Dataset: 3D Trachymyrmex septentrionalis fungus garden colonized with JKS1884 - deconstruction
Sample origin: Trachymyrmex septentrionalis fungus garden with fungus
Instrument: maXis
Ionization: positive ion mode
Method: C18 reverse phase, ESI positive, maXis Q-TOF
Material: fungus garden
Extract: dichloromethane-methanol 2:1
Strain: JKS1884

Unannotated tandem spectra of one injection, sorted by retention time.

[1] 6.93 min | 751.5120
# Product m/z, Abundance %
145.0502, 14
155.1046, 5
173.1162, 6
184.0789, 8
187.0594, 21
191.1121, 6
205.0711, 24
207.1324, 5
251.1329, 6
253.0683, 7
261.1776, 6
284.3352, 8
296.2128, 6
302.1958, 8
352.1642, 6
368.3570, 5
749.4612, 6
751.5192, 100

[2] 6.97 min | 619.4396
# Product m/z, Abundance %
269.9408, 2
287.9486, 2
289.9415, 5
331.9545, 7
351.9616, 7
353.9551, 3
373.9588, 3
393.9703, 16
413.9756, 10
415.9716, 11
455.9870, 13
457.9871, 4
475.9929, 16
477.9887, 26
540.0059, 68
541.0078, 6
558.0170, 27
619.4384, 100

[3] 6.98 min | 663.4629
# Product m/z, Abundance %
191.1028, 11
209.1135, 8
221.1142, 17
235.1319, 14
248.1357, 7
250.1176, 32
263.1254, 9
277.2197, 7
298.3485, 13
317.2026, 10
319.2213, 7
333.2219, 14
335.2139, 13
349.1942, 10
383.1728, 7
622.0258, 12
661.4346, 10
663.4634, 100

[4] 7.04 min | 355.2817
# Product m/z, Abundance %
100.1131, 2
121.1039, 2
123.1195, 1
282.3181, 1
296.3292, 40
297.3340, 8
336.3633, 2
338.3766, 45
339.3806, 11
355.2802, 100

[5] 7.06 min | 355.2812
# Product m/z, Abundance %
100.1133, 5
296.3296, 49
297.3328, 15
338.3775, 100
339.3809, 24
355.2802, 84

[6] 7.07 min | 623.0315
# Product m/z, Abundance %
125.9935, 5
289.9450, 6
291.9378, 5
329.9597, 6
331.9556, 12
351.9635, 8
353.9579, 5
393.9698, 19
413.9774, 13
415.9713, 17
455.9874, 18
457.9821, 6
475.9950, 20
477.9908, 36
540.0064, 100
541.0095, 13
558.0156, 31
623.0325, 100

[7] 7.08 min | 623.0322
# Product m/z, Abundance %
269.9364, 5
287.9475, 5
289.9437, 6
291.9378, 6
331.9540, 11
351.9598, 10
353.9582, 5
393.9716, 20
413.9777, 14
415.9723, 14
455.9858, 21
457.9850, 6
475.9939, 23
477.9893, 37
540.0062, 100
541.0087, 14
558.0172, 34
623.0321, 87

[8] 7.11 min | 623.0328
# Product m/z, Abundance %
269.9330, 6
289.9445, 5
331.9521, 11
351.9579, 10
353.9524, 5
393.9694, 23
395.9619, 5
413.9793, 13
415.9730, 16
455.9881, 18
457.9833, 7
475.9948, 23
477.9899, 39
540.0061, 98
541.0099, 14
558.0161, 38
559.0150, 5
623.0313, 100

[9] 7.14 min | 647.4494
# Product m/z, Abundance %
175.1095, 16
195.1001, 31
209.1171, 18
235.1285, 11
247.1303, 100
248.1317, 14
251.1223, 41
261.1444, 12
277.1370, 10
317.2067, 22
335.2191, 67
351.2086, 28
353.2283, 14
354.2242, 11
519.3256, 25
559.3583, 17
645.4302, 24
647.4457, 30

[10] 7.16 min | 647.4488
# Product m/z, Abundance %
195.0990, 33
207.0993, 11
208.1055, 10
209.1150, 19
234.1227, 18
247.1303, 100
248.1337, 12
251.1239, 51
317.2091, 27
319.2253, 9
333.2068, 15
335.2192, 37
351.2179, 20
353.2287, 15
519.3264, 32
529.3474, 14
645.4315, 17
647.4468, 32

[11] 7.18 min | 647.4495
# Product m/z, Abundance %
189.1234, 9
195.0983, 25
207.0995, 5
209.1164, 7
247.1302, 100
248.1374, 16
251.1240, 14
281.1366, 14
317.2100, 6
318.2155, 7
335.2203, 18
351.2126, 17
353.2295, 17
519.3311, 7
547.3481, 7
559.3551, 7
645.4304, 16
647.4528, 16

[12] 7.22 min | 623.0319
# Product m/z, Abundance %
287.9480, 5
289.9436, 6
291.9377, 4
331.9534, 9
351.9594, 9
373.9639, 4
393.9702, 22
413.9764, 16
415.9729, 13
455.9879, 21
457.9825, 6
475.9915, 19
477.9896, 40
478.9887, 5
540.0055, 100
541.0089, 12
558.0148, 33
623.0316, 96

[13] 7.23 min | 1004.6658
# Product m/z, Abundance %
157.1037, 1
195.0963, 1
196.0965, 1
251.1288, 1
305.1867, 1
337.2788, 1
349.2545, 1
369.2572, 2
385.1944, 1
467.3494, 1
524.3333, 1
548.3303, 1
693.4367, 1
758.5222, 4
759.5049, 3
944.6701, 2
1002.6712, 1
1004.6640, 100

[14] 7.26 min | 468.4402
# Product m/z, Abundance %
102.0924, 8
103.1016, 5
123.1192, 10
184.1670, 4
311.2944, 74
312.2977, 12
328.3190, 18
329.3238, 7
368.3513, 100
369.3554, 33
370.3574, 4
465.3005, 5
466.2937, 4
468.4390, 39

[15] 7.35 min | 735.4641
# Product m/z, Abundance %
223.1313, 35
263.1256, 70
335.2170, 58
391.2396, 60
405.2228, 33
407.2389, 59
423.2320, 90
435.2352, 50
447.2345, 54
463.2652, 53
487.2683, 100
488.2635, 47
501.2793, 59
557.3436, 44
573.3661, 44
575.3517, 99
607.3372, 32
647.3796, 77

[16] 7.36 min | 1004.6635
# Product m/z, Abundance %
139.1100, 2
156.1169, 2
179.1747, 2
184.0695, 2
191.1083, 2
195.0983, 3
204.0847, 2
221.0802, 2
249.1121, 2
250.1161, 2
299.1592, 2
319.1820, 2
333.1993, 2
481.2972, 3
566.3023, 2
758.5199, 4
759.5255, 2
1004.6661, 100

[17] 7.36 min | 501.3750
# Product m/z, Abundance %
119.0840, 1
136.0517, 1
136.0744, 1
145.1063, 1
203.1413, 2
205.1279, 2
206.1162, 2
207.0809, 1
207.1372, 2
209.1150, 1
269.1458, 2
276.2671, 1
375.2130, 1
454.9541, 2
475.1084, 1
485.2570, 1
499.3381, 11
501.3762, 100

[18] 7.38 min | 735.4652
# Product m/z, Abundance %
207.0994, 9
263.1252, 12
435.2318, 8
445.2538, 15
447.2341, 54
448.2361, 15
451.3173, 100
452.3199, 75
453.3222, 18
461.2503, 21
463.2635, 10
487.2649, 9
573.3391, 15
575.3547, 13
607.3456, 26
608.3474, 10
647.3770, 11
735.4666, 9

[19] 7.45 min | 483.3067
# Product m/z, Abundance %
128.1423, 3
157.0973, 2
256.2963, 2
257.3070, 2
271.1714, 2
273.1864, 2
325.2143, 2
355.2263, 3
357.2371, 48
358.2471, 9
359.2421, 3
425.8282, 2
466.3295, 3
480.5504, 26
481.2892, 3
481.3254, 2
481.5509, 16
483.3038, 100

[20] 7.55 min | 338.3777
# Product m/z, Abundance %
109.1040, 3
135.0779, 4
135.1227, 4
171.0856, 3
189.1288, 2
209.1617, 3
212.0895, 2
238.1791, 2
239.1645, 2
285.2216, 2
296.0692, 3
338.3752, 100

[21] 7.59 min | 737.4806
# Product m/z, Abundance %
207.1002, 19
263.1223, 28
335.1449, 24
433.3094, 26
434.3079, 25
435.3129, 13
445.2544, 14
447.2354, 100
448.2365, 18
461.2504, 28
474.3814, 21
519.2633, 15
559.3653, 15
573.3376, 28
577.3666, 20
578.3734, 18
607.3408, 39
737.4831, 41

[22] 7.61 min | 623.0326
# Product m/z, Abundance %
289.9431, 6
331.9538, 12
351.9597, 10
352.9437, 5
353.9551, 6
393.9702, 24
413.9765, 15
415.9713, 13
455.9868, 19
457.9825, 7
475.9926, 26
477.9891, 40
478.9892, 5
540.0052, 100
541.0098, 11
558.0152, 38
620.7036, 5
623.0324, 94

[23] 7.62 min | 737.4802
# Product m/z, Abundance %
207.0960, 38
236.1482, 55
335.1463, 27
435.2393, 26
445.2486, 31
447.2363, 100
448.2321, 30
461.2479, 45
474.3837, 74
475.3776, 30
487.2733, 24
498.3760, 30
500.3835, 25
573.3440, 27
577.3802, 27
607.3406, 39
735.4637, 40
737.4902, 29

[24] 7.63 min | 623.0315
# Product m/z, Abundance %
287.9490, 5
289.9427, 8
290.9265, 5
331.9543, 13
351.9579, 7
393.9686, 27
413.9785, 16
415.9724, 12
455.9882, 19
457.9822, 7
475.9937, 23
477.9891, 37
478.9901, 6
540.0065, 100
541.0101, 13
558.0170, 33
620.7076, 6
623.0327, 93

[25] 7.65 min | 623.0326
# Product m/z, Abundance %
289.9432, 5
290.9259, 5
331.9544, 12
351.9608, 7
353.9549, 5
393.9705, 20
413.9765, 16
415.9720, 13
455.9859, 18
457.9851, 5
475.9941, 24
477.9889, 36
540.0043, 96
541.0121, 9
558.0150, 35
559.0226, 5
620.7015, 5
623.0323, 100

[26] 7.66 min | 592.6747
# Product m/z, Abundance %
109.1010, 1
163.1514, 1
173.1342, 1
188.1522, 1
195.1268, 1
203.1463, 1
219.2121, 1
223.1026, 1
233.2231, 1
235.1685, 1
284.3304, 1
317.2451, 1
340.3882, 1
358.2407, 1
533.2499, 2
590.4380, 1
590.6667, 4
592.6725, 100

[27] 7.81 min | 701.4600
# Product m/z, Abundance %
207.0991, 62
211.0562, 53
223.1293, 66
247.1309, 61
303.1568, 58
333.2046, 52
335.2165, 82
389.2272, 54
391.2436, 54
461.2480, 58
463.2676, 96
487.2679, 98
527.2973, 100
567.3260, 65
575.3552, 98
613.3724, 97
655.4166, 56
701.4633, 72

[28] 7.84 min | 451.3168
# Product m/z, Abundance %
97.0644, 7
134.1091, 8
135.1124, 6
136.1203, 5
138.0652, 7
144.0952, 6
191.1776, 5
192.1326, 7
197.1276, 7
202.1754, 5
227.0782, 6
231.1696, 6
247.1174, 7
326.3809, 6
379.2691, 6
383.3317, 5
398.2335, 7
451.3159, 100

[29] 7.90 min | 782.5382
# Product m/z, Abundance %
184.0737, 55
201.0378, 100
202.0436, 22
203.0521, 49
312.1176, 28
313.1250, 26
320.2541, 68
330.1520, 15
390.2962, 67
404.3134, 44
554.3274, 38
582.3655, 26
583.3678, 26
612.3717, 28
613.3743, 12
636.3698, 14
764.5242, 13
782.5408, 80

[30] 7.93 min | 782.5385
# Product m/z, Abundance %
184.0746, 100
185.0431, 6
185.0802, 5
201.0371, 22
202.0433, 7
203.0518, 11
312.1145, 12
313.1251, 15
320.2560, 18
353.2677, 5
390.3000, 16
404.3166, 13
554.3259, 11
582.3505, 8
583.3604, 11
612.3627, 7
636.3847, 5
782.5393, 15

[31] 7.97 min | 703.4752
# Product m/z, Abundance %
209.1147, 24
223.1302, 24
247.1307, 35
303.1563, 39
317.2097, 21
335.2204, 40
351.1771, 32
375.1761, 27
391.2422, 37
463.2671, 43
485.2864, 25
486.2944, 51
503.2962, 46
527.2969, 100
528.2995, 29
597.3746, 42
615.3870, 97
616.3888, 30

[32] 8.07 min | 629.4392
# Product m/z, Abundance %
195.0966, 12
207.0998, 27
247.1300, 52
248.1328, 13
261.1471, 11
263.1245, 13
305.1368, 14
317.2080, 100
318.2108, 17
319.2223, 16
333.2009, 10
335.2213, 35
429.2662, 10
500.3457, 12
501.3184, 24
541.3477, 52
611.4317, 17
629.4341, 16

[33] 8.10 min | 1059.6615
# Product m/z, Abundance %
333.2033, 36
443.2422, 31
545.3026, 28
627.3423, 42
629.3633, 37
641.3682, 37
643.3945, 42
645.3793, 36
655.3802, 45
727.4603, 29
755.4693, 40
771.4468, 33
843.5687, 34
899.5776, 29
902.5768, 29
903.5750, 28
973.5770, 52
1059.6526, 100

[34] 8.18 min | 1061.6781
# Product m/z, Abundance %
333.2011, 10
587.3543, 10
589.3344, 13
603.3571, 9
629.3658, 12
643.3705, 12
699.4374, 9
715.4487, 13
731.4689, 13
741.4543, 12
743.4666, 9
755.4667, 16
813.4768, 11
814.4807, 9
901.5677, 20
973.5920, 37
974.5940, 23
1061.6801, 100

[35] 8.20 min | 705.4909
# Product m/z, Abundance %
139.0376, 44
198.0509, 32
211.0576, 83
223.1307, 100
267.1195, 47
311.1465, 42
323.1456, 33
335.2171, 28
351.1758, 37
362.1691, 32
391.2457, 32
445.2547, 28
463.2673, 83
475.2653, 28
487.2658, 34
504.3753, 27
617.4000, 95
618.4058, 44

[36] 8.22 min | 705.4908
# Product m/z, Abundance %
207.0993, 16
211.0579, 12
223.1304, 15
263.1250, 23
335.2186, 18
445.2532, 14
463.2657, 93
464.2691, 21
475.2656, 17
487.2662, 100
488.2694, 28
557.3429, 24
575.3562, 53
576.3578, 19
577.3663, 13
599.3907, 13
617.4035, 54
618.4050, 18

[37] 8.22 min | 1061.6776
# Product m/z, Abundance %
247.1280, 17
587.3489, 17
589.3300, 32
603.3452, 21
615.3429, 21
617.3707, 19
643.3843, 18
699.4347, 18
741.4520, 21
756.4691, 17
773.4432, 25
889.5756, 19
899.5895, 19
901.5745, 19
933.5566, 28
973.6092, 27
1059.6781, 21
1061.6799, 100

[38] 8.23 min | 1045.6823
# Product m/z, Abundance %
340.3958, 18
475.2643, 13
571.3534, 14
573.3406, 12
589.3331, 12
589.3621, 16
629.3679, 12
741.4644, 11
755.4700, 14
773.4834, 13
797.4850, 12
885.5681, 19
886.5724, 13
957.5918, 35
958.5847, 16
958.6281, 11
1043.6685, 25
1045.6823, 100

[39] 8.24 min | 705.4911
# Product m/z, Abundance %
207.0991, 72
211.0587, 29
223.1295, 33
253.1034, 30
263.1276, 56
335.1434, 58
335.2195, 29
391.2447, 28
423.2352, 85
435.2367, 39
463.2666, 100
487.2695, 94
488.2701, 28
557.3463, 54
559.3563, 28
575.3548, 98
577.3691, 62
617.4021, 67

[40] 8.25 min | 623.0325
# Product m/z, Abundance %
269.9348, 6
287.9476, 6
289.9431, 7
331.9536, 13
333.9502, 5
351.9606, 7
393.9687, 21
413.9767, 14
415.9731, 18
455.9869, 18
457.9818, 6
475.9918, 22
477.9895, 39
540.0060, 96
541.0071, 11
558.0160, 31
620.7072, 22
623.0321, 100

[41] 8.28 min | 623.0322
# Product m/z, Abundance %
289.9412, 7
331.9540, 11
351.9611, 8
353.9579, 6
393.9697, 21
413.9760, 13
415.9720, 14
455.9848, 20
457.9814, 7
475.9926, 20
477.9878, 37
478.9879, 5
540.0062, 93
541.0069, 12
558.0174, 32
559.0155, 5
620.7040, 25
623.0323, 100

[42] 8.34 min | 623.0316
# Product m/z, Abundance %
289.9435, 6
331.9520, 10
351.9620, 8
353.9545, 6
393.9710, 16
395.9668, 5
413.9747, 13
415.9722, 16
455.9846, 20
457.9819, 7
475.9911, 24
477.9887, 35
478.9908, 5
540.0057, 92
541.0079, 12
558.0151, 30
620.7048, 27
623.0319, 100

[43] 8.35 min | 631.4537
# Product m/z, Abundance %
207.0984, 31
208.1042, 6
233.1137, 11
247.1311, 10
261.1474, 26
263.1257, 9
305.1352, 39
317.2061, 49
318.2122, 7
319.1537, 6
319.2227, 15
333.2097, 7
337.2357, 10
389.2276, 23
501.3193, 100
502.3222, 40
613.4427, 8
631.4555, 20

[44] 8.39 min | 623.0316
# Product m/z, Abundance %
289.9418, 9
290.9279, 5
331.9542, 10
351.9598, 8
373.9645, 5
393.9683, 24
413.9752, 17
415.9721, 11
455.9882, 16
457.9811, 5
475.9920, 20
477.9874, 34
478.9878, 6
540.0059, 100
541.0092, 10
558.0165, 39
620.7066, 26
623.0306, 87

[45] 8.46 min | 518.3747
# Product m/z, Abundance %
249.0665, 8
305.1283, 26
361.1917, 100
362.1948, 21
363.1971, 5
417.2535, 35
418.2563, 10
473.3175, 15
474.3285, 3

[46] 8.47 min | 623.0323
# Product m/z, Abundance %
269.9360, 4
289.9418, 5
331.9525, 9
351.9608, 9
393.9709, 23
413.9763, 15
415.9712, 14
416.9582, 4
455.9870, 21
457.9813, 7
475.9926, 17
477.9893, 35
540.0050, 100
541.0099, 13
558.0151, 34
559.0221, 5
620.7085, 34
623.0315, 97

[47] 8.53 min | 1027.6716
# Product m/z, Abundance %
536.6140, 91
537.6160, 55
557.3450, 18
589.3247, 17
611.3541, 17
629.3674, 49
630.3666, 20
669.3971, 25
699.4523, 23
741.4543, 29
742.4714, 17
781.4892, 21
869.5718, 25
939.5875, 34
941.6049, 34
942.6082, 20
981.6292, 26
1027.6732, 100

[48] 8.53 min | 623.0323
# Product m/z, Abundance %
287.9471, 6
289.9439, 6
329.9600, 5
331.9521, 14
351.9597, 7
353.9565, 5
393.9700, 22
413.9767, 14
415.9729, 12
455.9868, 20
457.9836, 7
475.9942, 24
477.9889, 40
540.0060, 100
541.0087, 11
558.0164, 36
620.7065, 13
623.0318, 92

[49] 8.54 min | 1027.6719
# Product m/z, Abundance %
335.2162, 45
405.2247, 29
536.6110, 67
537.6130, 32
559.3303, 30
613.3320, 34
629.3657, 45
669.4020, 35
683.4152, 27
739.4496, 31
757.4863, 31
781.4760, 28
795.4898, 30
869.5680, 30
939.5881, 30
940.5866, 38
941.6003, 41
1027.6707, 100

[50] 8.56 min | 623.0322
# Product m/z, Abundance %
287.9502, 5
289.9407, 7
331.9539, 12
351.9598, 9
353.9561, 6
393.9707, 26
413.9768, 17
415.9705, 11
455.9875, 22
457.9839, 5
475.9936, 23
477.9881, 37
478.9857, 5
540.0060, 100
541.0079, 11
558.0167, 35
620.7062, 31
623.0320, 81

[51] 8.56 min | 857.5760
# Product m/z, Abundance %
195.0964, 25
317.2105, 20
335.2186, 25
411.3615, 35
545.3412, 36
557.3427, 24
600.3668, 20
617.3685, 30
641.3680, 46
642.3679, 22
681.3989, 28
711.4493, 21
729.4540, 53
730.4601, 26
751.4738, 21
769.4830, 100
770.4938, 38
857.5804, 52

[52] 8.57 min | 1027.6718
# Product m/z, Abundance %
317.2075, 30
335.2156, 44
393.2225, 27
573.3615, 29
629.3679, 44
630.3671, 31
657.3873, 33
669.3965, 27
739.4737, 32
751.4870, 29
755.4680, 32
769.4937, 41
793.4724, 30
865.5427, 45
939.5883, 33
940.5852, 29
941.6042, 51
1027.6715, 100

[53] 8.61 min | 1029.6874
# Product m/z, Abundance %
317.2050, 18
333.2046, 25
335.2195, 24
629.3686, 16
669.3968, 16
727.4734, 17
755.4711, 22
757.4847, 17
795.4963, 16
811.5695, 17
853.5050, 31
854.5089, 16
907.5999, 19
923.5913, 25
941.5951, 100
942.5987, 44
943.6031, 19
1029.6879, 84

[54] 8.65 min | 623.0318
# Product m/z, Abundance %
287.9471, 5
289.9458, 6
312.3247, 90
313.3300, 19
331.9537, 11
351.9606, 8
393.9693, 24
413.9748, 15
415.9700, 14
455.9849, 21
457.9864, 6
475.9919, 25
477.9885, 37
540.0060, 97
541.0104, 12
558.0175, 31
620.7065, 38
623.0322, 100

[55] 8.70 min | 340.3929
# Product m/z, Abundance %
111.0817, 1
114.0931, 1
121.1032, 1
125.0025, 1
135.1188, 1
156.1416, 1
171.1217, 1
181.0027, 1
189.1665, 1
192.0786, 1
240.2238, 1
254.2412, 1
268.2662, 1
296.3315, 2
302.0403, 1
324.1568, 1
338.3402, 13
340.3934, 100

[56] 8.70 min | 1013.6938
# Product m/z, Abundance %
517.3529, 22
629.3643, 22
701.4589, 20
741.4865, 35
781.4951, 24
795.4995, 23
837.5156, 27
851.5829, 26
853.5874, 22
867.5941, 27
869.5879, 21
885.5771, 25
923.5878, 28
925.5994, 100
926.6074, 55
927.6063, 27
1011.6752, 28
1013.6982, 99

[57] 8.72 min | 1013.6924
# Product m/z, Abundance %
559.4478, 62
605.4617, 43
613.3757, 24
629.3636, 28
669.3915, 24
685.4526, 27
701.4628, 32
739.4803, 23
741.4855, 39
743.4738, 24
853.5805, 33
867.5946, 32
885.5655, 25
923.5859, 31
925.6030, 84
926.6097, 41
1011.6831, 36
1013.6990, 100

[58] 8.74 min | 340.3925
# Product m/z, Abundance %
136.1243, 1
142.1173, 1
164.0395, 1
184.1669, 1
205.2055, 1
215.1339, 1
228.2373, 2
228.2611, 1
250.1429, 1
256.2712, 1
280.3073, 1
296.3313, 3
298.3112, 1
320.3282, 1
338.3384, 12
340.3928, 100

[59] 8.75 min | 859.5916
# Product m/z, Abundance %
417.2214, 28
545.3445, 22
577.3324, 64
578.3394, 29
589.3384, 33
599.3597, 23
617.3649, 90
618.3743, 42
641.3617, 58
642.3737, 34
711.4454, 48
712.4474, 30
729.4549, 100
730.4612, 43
731.4729, 48
771.5005, 92
772.5018, 35
859.5805, 52

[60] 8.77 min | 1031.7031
# Product m/z, Abundance %
253.0680, 21
333.2063, 20
335.2176, 40
433.2499, 36
445.2570, 29
515.3328, 20
531.3281, 26
545.3370, 21
629.3807, 21
643.3724, 22
717.4567, 21
729.4647, 21
769.4938, 26
771.4996, 24
943.6124, 76
944.6180, 57
1029.6941, 54
1031.7028, 100
